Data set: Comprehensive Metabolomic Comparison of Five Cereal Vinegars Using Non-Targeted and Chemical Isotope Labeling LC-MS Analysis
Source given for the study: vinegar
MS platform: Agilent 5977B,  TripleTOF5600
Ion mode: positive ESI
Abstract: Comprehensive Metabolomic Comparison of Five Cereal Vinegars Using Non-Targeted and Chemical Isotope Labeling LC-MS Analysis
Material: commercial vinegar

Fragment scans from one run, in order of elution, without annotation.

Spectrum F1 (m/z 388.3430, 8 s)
mz,intensity
73.0495,33
101.0619,15
129.0505,25
133.0141,5
178.9613,8
248.9906,5
250.9689,40
266.9954,78
281.0518,42
355.0739,100
355.1014,16

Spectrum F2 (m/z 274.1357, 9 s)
mz,intensity
77.0426,14
140.9196,4
173.0415,18
201.0465,100
214.9190,8

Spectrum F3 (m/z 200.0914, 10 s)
mz,intensity
55.9371,60
55.9431,15
62.9869,5
70.9599,23
71.9282,17
72.9370,100
84.0760,18
84.0852,25
122.9525,67
128.9570,30
182.1144,14

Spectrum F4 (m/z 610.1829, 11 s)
mz,intensity
73.0490,8
147.0662,12
207.0319,13
221.0868,30
221.1087,5
250.9769,4
265.0238,8
266.9982,32
281.0433,21
281.0564,13
326.9808,5
355.0712,100
384.9454,5
384.9689,8
400.9717,25
415.0222,4
489.0533,6
610.1775,50

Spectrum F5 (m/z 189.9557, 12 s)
mz,intensity
53.9406,14
55.9363,81
56.9484,21
56.9667,56
68.0477,23
70.9419,37
70.9606,31
71.9309,39
72.9401,95
74.9311,21
78.0365,22
78.9982,8
79.9521,6
84.9583,100
88.9546,35
89.9424,6
90.9037,47
95.0605,54
105.0747,32
107.9034,71
112.9559,13
113.9435,60
113.9665,10
131.9275,28
133.0122,43
143.0663,7
144.0953,15
148.9307,76
149.0215,8
149.0430,76
162.0927,36

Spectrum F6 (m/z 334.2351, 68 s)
mz,intensity
58.0690,4
84.0837,5
84.9601,11
112.1077,18
112.1146,27
156.8842,58
246.1378,77
260.1586,9
334.2317,100

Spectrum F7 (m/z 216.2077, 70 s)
mz,intensity
56.9642,23
68.9749,26
68.9832,34
72.0853,18
82.0112,37
84.0802,95
84.9608,100
96.9242,15
96.9323,10
98.0932,61
100.9617,21
112.9618,22
140.9229,49
156.9578,65
157.0842,26
174.9682,82

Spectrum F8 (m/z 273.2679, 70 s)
mz,intensity
55.9328,11
72.0823,12
84.0804,9
84.9563,50
95.9262,5
110.9608,10
111.9056,16
112.1107,16
112.9205,34
125.0935,22
128.9080,17
138.9546,23
139.9111,29
140.9125,81
142.9286,12
143.0366,12
149.0102,24
154.9680,6
157.0842,46
158.0780,25
169.9193,64
170.9256,38
172.9013,13
182.9593,33
184.9624,27
185.8992,7
185.9137,33
186.9075,33
186.9171,33
198.9311,21
203.9229,49
213.9137,100
214.9196,18
231.1034,22
231.9124,37

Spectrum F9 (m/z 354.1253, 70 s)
mz,intensity
84.9610,29
124.9392,12
140.9179,5
154.9505,13
170.9459,8
180.0624,6
192.0890,9
198.9397,100
216.9601,5

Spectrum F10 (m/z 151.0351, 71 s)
mz,intensity
66.0212,30
68.9844,100
82.0141,7
110.0099,24

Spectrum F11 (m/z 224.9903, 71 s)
mz,intensity
64.9695,6
65.9751,12
68.9831,17
69.9830,12
73.0434,9
81.9683,12
83.9847,8
84.9611,10
86.9620,6
108.9586,6
108.9684,11
109.9627,100
121.0024,5
127.9716,7
138.9735,21
139.9717,56
182.9641,10
183.9625,87
193.0003,30
201.9711,10
209.0322,64

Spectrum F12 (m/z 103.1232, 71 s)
mz,intensity
53.0034,3
55.9591,5
56.9661,12
67.0550,5
69.0690,33
71.9505,17
84.9595,19
86.0944,100

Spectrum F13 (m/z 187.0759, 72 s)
mz,intensity
55.9628,7
68.9825,4
71.9560,10
83.0357,8
84.9614,100
96.0609,6
107.0565,3
152.0907,13
187.0770,3

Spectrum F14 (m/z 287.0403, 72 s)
mz,intensity
84.9608,46
108.9605,4
110.9641,4
124.9391,13
134.9664,3
148.9414,6
154.9509,17
157.0821,5
170.9329,4
171.0959,5
178.9536,18
196.9312,3
198.9402,100
216.9523,11
222.9423,18

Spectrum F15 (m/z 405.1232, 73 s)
mz,intensity
105.0287,4
134.0569,7
136.0715,29
137.0187,3
140.9151,6
152.0664,6
170.9169,3
180.0607,100
200.9400,4
214.9177,20
232.0427,4
294.0420,45
405.1205,5

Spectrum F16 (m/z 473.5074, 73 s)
mz,intensity
86.0979,4
113.0897,17
126.1295,48
127.0681,14
140.9135,15
140.9281,8
157.0807,96
158.1709,12
182.9552,19
194.9230,4
214.9203,47
222.9398,19
271.0605,89
294.9203,11
318.8736,17
338.9149,12
385.0385,100
385.0568,19
432.8567,20
473.5127,59

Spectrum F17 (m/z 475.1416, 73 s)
mz,intensity
84.9602,8
113.0955,7
140.9195,17
157.0842,25
159.0746,25
170.9264,11
182.9592,29
184.9684,9
194.9224,10
198.9347,12
210.9079,8
214.9173,100
224.9541,21
238.9259,19
254.9016,14
271.0512,9
271.0698,17
273.0602,74
276.8324,17
284.9256,23
298.9401,12
300.8990,9
311.0681,12
311.0980,12
312.9203,15
328.8889,19
340.9210,24
341.0969,10
344.8688,15
344.8862,69
358.9425,13
368.8767,38
387.0555,27
387.1031,10
387.1161,10
433.8746,7

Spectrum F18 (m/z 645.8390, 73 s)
mz,intensity
180.0591,12
199.9468,6
214.9166,100
215.9155,10
215.9249,6
218.9172,6
318.8774,16
328.9000,30
329.9052,14
442.8600,9
442.8814,9
443.8767,87
485.8635,38
543.9346,15
557.8336,5
557.8536,41
557.8737,26
557.9036,10

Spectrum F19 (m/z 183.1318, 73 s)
mz,intensity
55.9472,8
56.9481,16
56.9670,16
64.9762,45
67.0437,18
68.0528,35
68.9841,36
69.0506,22
69.9837,18
80.9676,27
82.0548,10
83.0633,5
84.9602,30
95.0596,47
97.9683,11
108.9578,50
108.9662,100
138.9706,6

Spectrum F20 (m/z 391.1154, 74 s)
mz,intensity
72.0806,5
84.9614,9
96.9282,8
140.9164,24
149.0216,55
158.9266,5
159.0886,5
167.0325,4
170.9240,20
170.9388,4
180.0117,4
186.9236,4
188.9162,8
189.0355,6
194.9614,8
198.9404,6
198.9570,12
200.9367,21
200.9547,6
214.9159,100
222.9424,4
236.0357,13
243.0204,9
289.0447,16
303.0106,10
303.0312,5

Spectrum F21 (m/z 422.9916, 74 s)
mz,intensity
103.1288,11
140.9234,5
174.8797,4
176.8823,26
194.9476,8
198.8865,4
214.9113,20
216.8615,7
216.8777,9
218.9307,7
220.8705,30
222.9360,30
232.8539,7
240.9239,5
260.8496,35
261.0190,5
288.8684,5
289.0147,13
302.8958,26
320.8787,32
330.9843,8
333.1548,8
334.8595,100
334.8937,12
376.9920,20
377.1180,22
405.0287,18

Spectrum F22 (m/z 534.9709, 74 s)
mz,intensity
72.0854,15
137.0210,5
180.0580,37
199.0248,19
214.9163,100
220.8801,27
238.9216,28
290.9842,8
310.0135,32
318.8649,41
318.8853,73
344.8595,25
344.8866,25
368.8585,9
368.9262,26
386.8651,49
386.8849,18
401.1133,9
432.8576,47
432.8754,28

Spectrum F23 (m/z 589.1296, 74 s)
mz,intensity
140.9159,16
214.9128,59
238.9282,10
261.0327,11
272.8745,22
285.0315,23
324.8243,24
344.8668,25
344.8878,13
352.8932,6
352.9110,26
368.8815,13
370.9117,26
386.8530,20
398.9102,14
412.9043,14
412.9327,100
423.0934,42
453.1198,14
468.8802,22
474.8105,15
474.8351,15
477.8304,22
482.8606,45
500.8208,23
500.8539,15
501.0167,53
543.1229,87

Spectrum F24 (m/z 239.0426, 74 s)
mz,intensity
56.9679,5
70.0629,8
72.0803,5
72.0862,8
84.9589,4
97.0766,13
118.9198,100
125.1043,23
136.9308,50

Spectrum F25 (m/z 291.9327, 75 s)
mz,intensity
84.9622,4
118.9236,34
136.9306,18
142.9057,61
158.8946,15
158.9062,10
160.9174,49
164.9299,15
176.9147,65
186.9053,16
198.9705,69
202.8900,6
204.8912,11
204.9082,84
222.9144,9
228.0419,100
245.0487,12
246.0549,24
254.0213,25

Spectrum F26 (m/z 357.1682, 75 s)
mz,intensity
90.9773,14
136.0605,6
164.9308,40
176.9922,3
191.0413,11
198.9572,4
220.9356,100
247.9968,12
269.0485,32
288.9170,26
293.0070,4
293.0172,13
311.0120,14
311.0319,27

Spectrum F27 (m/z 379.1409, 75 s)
mz,intensity
80.9439,19
139.0838,3
150.0778,3
152.0707,32
164.9254,100
186.9155,64
191.0667,30
211.1467,28
226.8812,8
238.8573,4
288.1205,19
288.8535,33
291.0252,5
306.8622,14
333.0042,20
333.0390,5

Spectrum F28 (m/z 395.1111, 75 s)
mz,intensity
80.9466,27
82.9418,4
164.9296,34
177.0072,9
186.9104,100
187.9805,6
188.9110,30
191.0685,6
191.0792,39
200.9938,12
222.8819,29
232.9088,57
244.8752,33
275.1464,11
282.8319,7
290.8643,50
330.9600,8

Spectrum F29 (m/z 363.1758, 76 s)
mz,intensity
104.1056,3
122.0861,3
123.0906,8
123.0976,1
139.0928,3
183.1074,4
186.9157,2
189.1062,2
199.1074,2
213.1196,26
237.1209,4
273.1444,35
304.9774,2
304.9934,1
363.1719,100

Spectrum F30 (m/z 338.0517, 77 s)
mz,intensity
60.0861,3
62.9819,4
86.1003,4
104.1084,22
120.0002,4
146.0228,4
164.0308,35
221.0169,100
280.0899,62

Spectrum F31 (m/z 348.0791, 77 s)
mz,intensity
86.0966,3
104.1056,41
122.0573,8
122.0815,5
150.0510,21
164.0315,19
198.9727,14
221.0193,85
221.0479,15
258.1534,16
280.0916,100

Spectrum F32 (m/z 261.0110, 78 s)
mz,intensity
80.9479,100
135.0008,4
136.0662,4
158.0946,3
195.0798,5
203.0483,26
225.1349,4
243.0750,3
243.1333,11

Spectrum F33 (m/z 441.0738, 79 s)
mz,intensity
80.9480,100
135.0031,8
164.9308,17
192.0913,5
198.9683,4
203.0520,73
203.1183,5
205.0517,4
214.0152,4
221.1399,13
222.8963,6
225.0333,29
261.0100,46
261.0388,3
261.0735,3
261.0955,14
324.1272,7

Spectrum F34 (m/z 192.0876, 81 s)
mz,intensity
57.0357,4
65.0154,4
67.0310,6
79.0292,4
84.0809,9
92.0242,12
94.0382,5
119.0354,54
121.0514,10
130.0864,4
135.0581,4
136.0623,60
146.0444,5
147.0678,5
148.0605,54
162.0813,4
174.0761,100
192.0869,81

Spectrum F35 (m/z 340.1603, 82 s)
mz,intensity
55.0571,12
72.0828,100
118.0869,70

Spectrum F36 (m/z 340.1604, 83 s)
mz,intensity
55.0568,12
72.0824,100
118.0862,75

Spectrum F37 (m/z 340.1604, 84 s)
mz,intensity
55.0572,13
72.0828,100
118.0864,73

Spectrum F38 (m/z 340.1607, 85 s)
mz,intensity
55.0572,11
72.0824,100
118.0864,77
136.0763,4

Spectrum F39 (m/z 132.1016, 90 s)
mz,intensity
53.0050,4
53.0420,3
55.0582,11
56.0529,94
57.0605,70
58.0684,22
59.0518,7
67.0561,6
69.0375,5
69.0722,100
70.0670,11
73.0658,5
86.0978,90

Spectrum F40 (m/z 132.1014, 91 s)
mz,intensity
56.0529,50
57.0602,32
58.0688,8
69.0373,4
69.0721,81
70.0673,5
73.0651,3
86.0496,3
86.0977,100
